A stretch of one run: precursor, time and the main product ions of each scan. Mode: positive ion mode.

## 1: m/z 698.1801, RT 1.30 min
strong (>30%): 638.1575 698.1788
medium (5-30%): 521.1384 594.1652 656.1689

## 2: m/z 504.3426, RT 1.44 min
strong (>30%): 487.3170 504.3397
medium (5-30%): 363.2884
weak (<5%): 171.1022 401.2416 429.2786 486.3129 487.1935

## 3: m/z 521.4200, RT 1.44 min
strong (>30%): 184.0731 185.0759 503.3319
medium (5-30%): 104.1077 105.1104 124.9998 391.3567 485.3990 503.4072
weak (<5%): 86.0974 258.1095 338.2766 375.3618 405.3711 444.2569 467.3859 519.6769 521.4214

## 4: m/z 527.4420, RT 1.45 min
strong (>30%): 527.4404
medium (5-30%): 59.0633
weak (<5%): 104.1064 113.0980 219.1731 386.2782 467.2777 468.2738 492.3855 492.4236 509.2977 509.4024 510.3800 525.7521

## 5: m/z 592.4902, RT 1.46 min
strong (>30%): 557.4554
medium (5-30%): 277.2195 279.2318 463.3740 491.3714 533.2628 539.4431 547.2636 557.3795 575.4103 575.4704
weak (<5%): 95.0865 100.1164 119.0875 425.3353 433.3394 447.3440 449.3580 461.3591 487.3761 521.4268 521.4474 529.3157 574.3492 574.4528 575.4484

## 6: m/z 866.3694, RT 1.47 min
strong (>30%): 638.1569 866.3647
medium (5-30%): 521.1384 594.1677 656.1689

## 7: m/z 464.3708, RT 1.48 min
strong (>30%): 223.1692 411.3299 429.3390 447.1685 447.3477 464.3646
medium (5-30%): 121.1047 149.0985 163.1484 167.1040 187.1472 205.1571 240.1652 335.2149 383.3256 387.3205 391.1101 393.3153 401.3441
weak (<5%): 57.0738 81.0715 107.0871 131.0836 135.0807 153.0904 161.1308 181.1172 239.1688 249.1799 271.2006 279.1135 291.2131 299.1953 327.2370 385.3167 446.3482

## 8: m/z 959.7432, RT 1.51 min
strong (>30%): 491.3704
medium (5-30%): 561.4131
weak (<5%): 513.3538 518.3192 519.3241

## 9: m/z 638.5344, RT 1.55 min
strong (>30%): 638.5335
medium (5-30%): 100.1123 578.3809
weak (<5%): 83.0857 89.0630 118.0866 133.0840 147.1003 177.1107 184.0762 191.1289 411.3004 459.2494 496.3372 497.3545 518.3168 518.3381 521.4050 521.4218 534.2842 539.4362 560.3658 567.4408 575.4572 576.2924 578.3209 584.3540 585.4390 597.3531 600.3478 603.3828 603.4620 621.4111 621.4815 629.9700 636.4952

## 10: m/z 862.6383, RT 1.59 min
strong (>30%): 534.2934 862.6370
medium (5-30%): 518.3206
weak (<5%): 104.1093 173.1531 367.1911 475.2219 496.3330 519.3234 803.4592 845.6100

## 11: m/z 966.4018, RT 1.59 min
strong (>30%): 518.3199 638.1556 966.3983
medium (5-30%): 459.2471 519.3251 520.3284 544.3356 594.1628 656.1627
weak (<5%): 496.3435 497.3490 521.1401

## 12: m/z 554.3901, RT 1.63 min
strong (>30%): 496.3401
medium (5-30%): 184.0730 478.3290 554.3919
weak (<5%): 104.1068

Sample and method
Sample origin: Homo sapiens
Sample: method: positive mode; clinical group: Sudden Infant Death Syndrome; material: postmortem serum
Title: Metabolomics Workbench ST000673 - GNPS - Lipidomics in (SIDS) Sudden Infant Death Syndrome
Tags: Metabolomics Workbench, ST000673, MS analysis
